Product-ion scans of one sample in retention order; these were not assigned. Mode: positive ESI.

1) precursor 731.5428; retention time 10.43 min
MZ <- c(80.9472, 309.2813, 419.2528, 661.5358, 662.5444, 670.4401, 674.4091, 699.4896, 700.5013, 728.5402, 729.3703, 729.4295, 729.5550, 731.5433)
i <- c(3, 7, 2, 2, 2, 1, 2, 4, 2, 2, 1, 1, 2, 100)

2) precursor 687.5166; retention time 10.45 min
MZ <- c(684.5161, 685.3917, 685.5454, 687.5175)
i <- c(1, 1, 1, 100)

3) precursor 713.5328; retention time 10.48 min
MZ <- c(710.7512, 713.5325)
i <- c(1, 100)

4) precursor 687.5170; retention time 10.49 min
MZ <- c(309.2775, 310.2773, 499.3711, 500.3746, 629.4398, 684.5212, 685.3845, 685.4299, 685.5570, 687.5180)
i <- c(13, 2, 13, 5, 1, 3, 4, 6, 4, 100)

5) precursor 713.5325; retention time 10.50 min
MZ <- c(710.7505, 713.5337)
i <- c(1, 100)

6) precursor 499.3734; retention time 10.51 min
MZ <- c(133.0233, 134.0263, 411.3206, 412.3242, 499.3712)
i <- c(100, 4, 9, 3, 65)

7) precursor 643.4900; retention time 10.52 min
MZ <- c(339.2841, 340.2871, 357.2771, 358.2834, 359.2823, 370.1821, 499.3744, 605.4523, 607.4587, 641.3928, 641.5317, 643.4905)
i <- c(1, 1, 2, 2, 1, 1, 1, 1, 1, 1, 1, 100)

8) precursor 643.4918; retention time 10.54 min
MZ <- c(109.1019, 148.1204, 201.1668, 309.2793, 357.2838, 358.2852, 500.3659, 561.5150, 586.5221, 605.4543, 606.4519, 640.4952, 641.3698, 641.5264, 643.4902)
i <- c(1, 1, 1, 7, 4, 6, 2, 1, 1, 2, 1, 1, 4, 6, 100)

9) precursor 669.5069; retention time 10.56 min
MZ <- c(499.3749, 669.5067)
i <- c(1, 100)

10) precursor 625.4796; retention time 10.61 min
MZ <- c(393.9693, 455.9875, 475.9951, 477.9871, 513.3537, 540.0080, 541.0099, 558.0187, 622.0283, 623.0325, 625.4805)
i <- c(1, 1, 1, 1, 1, 4, 1, 1, 26, 7, 100)

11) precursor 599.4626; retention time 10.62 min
MZ <- c(309.2859, 597.3386, 597.4968, 599.4656)
i <- c(3, 8, 9, 100)

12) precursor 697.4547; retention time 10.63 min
MZ <- c(80.9480, 82.9439, 276.1071, 370.1848, 371.1819, 419.2494, 639.4955, 640.5010, 641.5089, 695.5206)
i <- c(37, 8, 5, 10, 5, 7, 100, 55, 6, 11)

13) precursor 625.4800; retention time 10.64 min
MZ <- c(393.9703, 413.9771, 475.9955, 477.9887, 540.0070, 558.0127, 622.0288, 623.0313, 625.4803)
i <- c(1, 1, 2, 2, 5, 2, 37, 9, 100)

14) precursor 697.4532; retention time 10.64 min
MZ <- c(80.9481, 82.9445, 327.2239, 370.1811, 371.1897, 576.4736, 639.4370, 639.4946, 640.5007, 641.5007, 695.4119)
i <- c(28, 5, 6, 11, 5, 6, 6, 100, 46, 11, 6)

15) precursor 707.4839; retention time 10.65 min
MZ <- c(586.5171, 639.4953, 640.4977, 641.4994, 691.4583)
i <- c(3, 100, 41, 11, 4)

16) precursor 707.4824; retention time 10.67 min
MZ <- c(165.0939, 277.2185, 325.2146, 586.5208, 639.4955, 640.4963, 641.5052, 642.5033)
i <- c(4, 5, 4, 3, 100, 44, 16, 4)

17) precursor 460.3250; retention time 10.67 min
MZ <- c(194.0272, 457.3206, 460.3244)
i <- c(7, 6, 100)

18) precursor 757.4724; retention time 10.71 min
MZ <- c(359.2535, 639.4939, 640.4992, 641.5083, 757.4711)
i <- c(1, 44, 16, 5, 100)

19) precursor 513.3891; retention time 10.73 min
MZ <- c(133.0229, 134.0264, 147.0387, 256.2685, 425.3354, 426.3395, 513.3898)
i <- c(91, 4, 8, 5, 13, 4, 100)

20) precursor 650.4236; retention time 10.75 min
MZ <- c(95.0847, 133.0250, 186.0042, 204.0142, 231.1355, 250.0887, 274.0890, 275.0926, 276.1042, 277.1063, 287.1100, 288.1071, 290.1193, 302.1277, 314.1196, 315.1228, 328.1354, 343.1701, 344.1749, 370.1833, 371.1861, 372.1847, 373.1887, 513.3865, 514.3935, 650.4257)
i <- c(4, 5, 3, 5, 3, 5, 23, 4, 29, 7, 3, 11, 9, 5, 16, 3, 3, 12, 4, 100, 29, 8, 3, 10, 4, 22)

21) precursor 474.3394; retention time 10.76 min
MZ <- c(208.0429, 209.0458, 471.3322, 472.3406, 474.3412)
i <- c(5, 5, 12, 6, 100)

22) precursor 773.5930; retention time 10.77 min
MZ <- c(371.1011, 405.2580, 419.2487, 420.2552, 513.3873, 639.4948, 701.5067, 702.5164, 703.5204, 713.4523, 735.4655, 771.5720, 773.5880)
i <- c(4, 3, 3, 4, 5, 12, 5, 30, 8, 4, 3, 6, 100)

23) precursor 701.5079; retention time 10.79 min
MZ <- c(223.0645, 225.0417, 299.0650, 327.2317, 355.0755, 419.2534, 420.2615, 429.0858, 513.3966, 639.4911, 640.5000, 641.5027, 661.5006, 698.9639, 701.5112)
i <- c(3, 3, 4, 7, 5, 36, 6, 4, 3, 3, 5, 3, 3, 3, 100)

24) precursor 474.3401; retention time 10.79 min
MZ <- c(208.0402, 209.0486, 471.3227, 474.3398)
i <- c(11, 7, 5, 100)

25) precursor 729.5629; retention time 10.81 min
MZ <- c(449.2823, 685.4356, 686.4388, 687.4434, 729.5630)
i <- c(5, 96, 54, 15, 100)

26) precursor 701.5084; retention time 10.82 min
MZ <- c(82.9414, 223.0610, 355.0709, 371.1004, 419.2546, 420.2556, 429.0845, 639.4910, 640.5035, 701.5099)
i <- c(3, 3, 10, 5, 27, 8, 3, 9, 7, 100)

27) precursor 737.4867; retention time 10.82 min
MZ <- c(80.9485, 82.9454, 419.2525, 513.4137, 679.5284, 680.5262, 701.4194, 701.5087, 702.5105, 703.5098)
i <- c(13, 11, 8, 3, 19, 12, 4, 100, 40, 10)

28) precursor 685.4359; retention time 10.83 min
MZ <- c(685.4358, 685.5391)
i <- c(100, 1)

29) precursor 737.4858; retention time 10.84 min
MZ <- c(80.9482, 82.9454, 419.2549, 679.5283, 680.5303, 681.5342, 701.5087, 702.5145, 703.5129, 737.4879)
i <- c(9, 6, 9, 19, 11, 6, 100, 46, 11, 7)

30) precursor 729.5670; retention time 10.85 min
MZ <- c(685.4355, 686.4393, 687.4421, 729.5642)
i <- c(100, 58, 15, 4)

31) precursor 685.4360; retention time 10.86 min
MZ <- c(685.4355, 685.5367)
i <- c(100, 2)

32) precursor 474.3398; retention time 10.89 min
MZ <- c(208.0419, 209.0501, 210.0486, 471.3389, 474.3402)
i <- c(11, 5, 1, 1, 100)

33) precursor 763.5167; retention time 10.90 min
MZ <- c(101.0710, 102.0728, 158.9603, 419.2614, 434.2564, 679.5279, 701.5097, 702.5138, 703.5159, 759.4899, 759.5804, 760.4802, 760.5745, 761.0311, 761.4708, 761.6159)
i <- c(100, 5, 5, 9, 3, 5, 45, 29, 10, 3, 3, 13, 13, 4, 8, 3)

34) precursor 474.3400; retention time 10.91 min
MZ <- c(208.0426, 209.0497, 210.0475, 474.3402)
i <- c(14, 7, 1, 100)

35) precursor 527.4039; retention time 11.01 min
MZ <- c(133.0231, 134.0264, 147.0402, 439.3485, 527.4060)
i <- c(91, 3, 3, 8, 100)

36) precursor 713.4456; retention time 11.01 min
MZ <- c(527.4056, 641.5150, 642.5162, 643.5186, 644.5229, 710.7518, 711.7593, 713.4457)
i <- c(3, 3, 14, 5, 1, 7, 5, 100)

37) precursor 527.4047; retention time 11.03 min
MZ <- c(133.0228, 147.0391, 439.3536, 440.3587, 527.4041)
i <- c(67, 5, 10, 10, 100)

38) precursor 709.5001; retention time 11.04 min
MZ <- c(277.2167, 641.5110, 642.5159, 643.5154)
i <- c(3, 100, 44, 5)

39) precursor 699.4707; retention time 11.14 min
MZ <- c(80.9476, 82.9437, 225.0455, 299.0657, 337.2757, 355.0689, 359.0263, 429.0873, 615.4940, 616.4905, 641.5116, 642.5115, 643.5219, 697.4170)
i <- c(22, 5, 6, 4, 5, 5, 8, 4, 13, 6, 100, 34, 8, 5)

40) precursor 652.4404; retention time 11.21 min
MZ <- c(95.0862, 274.0903, 275.0943, 276.1064, 277.1091, 288.1002, 290.1216, 314.1233, 328.1346, 341.1595, 343.1749, 344.1745, 353.1451, 368.1694, 369.1695, 370.1830, 371.1863, 372.1888, 388.1912, 649.4230, 650.4191, 652.4422)
i <- c(4, 21, 4, 37, 5, 11, 13, 13, 3, 3, 7, 5, 7, 5, 4, 100, 27, 6, 7, 5, 8, 19)

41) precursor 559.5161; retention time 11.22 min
MZ <- c(559.3767, 559.5177)
i <- c(3, 100)

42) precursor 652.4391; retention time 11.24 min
MZ <- c(250.0894, 274.0892, 275.0924, 276.1044, 277.1070, 287.1085, 288.1048, 290.1197, 314.1205, 328.1374, 343.1725, 344.1769, 370.1830, 371.1867, 372.1831, 652.4380)
i <- c(4, 15, 4, 30, 4, 3, 9, 9, 12, 4, 12, 3, 100, 25, 7, 18)

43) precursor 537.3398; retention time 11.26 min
MZ <- c(281.2956, 282.2791, 283.2824, 299.3052, 300.3056, 537.3401)
i <- c(13, 76, 15, 15, 5, 100)

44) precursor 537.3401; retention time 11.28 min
MZ <- c(281.2945, 282.2789, 283.2820, 299.3049, 300.3076, 537.3403)
i <- c(14, 100, 17, 19, 4, 74)

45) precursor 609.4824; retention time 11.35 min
MZ <- c(327.2269, 328.2294, 541.4175, 607.5120, 609.4831)
i <- c(100, 20, 3, 4, 39)

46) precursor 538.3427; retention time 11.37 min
MZ <- c(281.2940, 282.2785, 283.2831, 299.3059, 300.3086, 538.3419)
i <- c(19, 100, 18, 22, 6, 61)

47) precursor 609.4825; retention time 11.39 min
MZ <- c(158.9622, 327.2271, 328.2286, 542.4231, 607.5171, 609.4838)
i <- c(4, 100, 19, 3, 6, 47)

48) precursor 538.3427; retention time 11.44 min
MZ <- c(281.2950, 282.2791, 283.2820, 299.3058, 300.3106, 538.3419)
i <- c(15, 100, 22, 17, 4, 95)

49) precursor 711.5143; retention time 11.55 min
MZ <- c(90.9771, 643.4521, 643.5272, 644.5307, 645.5372)
i <- c(5, 4, 100, 52, 12)

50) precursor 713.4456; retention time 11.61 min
MZ <- c(643.5280, 644.5338, 645.5383, 710.7575, 711.7591, 713.4447)
i <- c(32, 17, 2, 6, 5, 100)

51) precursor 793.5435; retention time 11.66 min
MZ <- c(233.1843, 277.2163, 355.0697, 625.3987, 643.5234, 644.5263, 713.4479, 714.4539, 793.5409)
i <- c(8, 6, 5, 6, 8, 9, 13, 5, 100)

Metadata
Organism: Homo sapiens
Instrument: maXis
Preparation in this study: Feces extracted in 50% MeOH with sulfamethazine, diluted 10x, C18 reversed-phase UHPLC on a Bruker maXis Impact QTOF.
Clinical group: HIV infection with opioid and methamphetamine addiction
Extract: 50% methanol
Method: C18 RP-UHPLC, Bruker maXis Impact
Material: feces
Treatment: with buffer
Study: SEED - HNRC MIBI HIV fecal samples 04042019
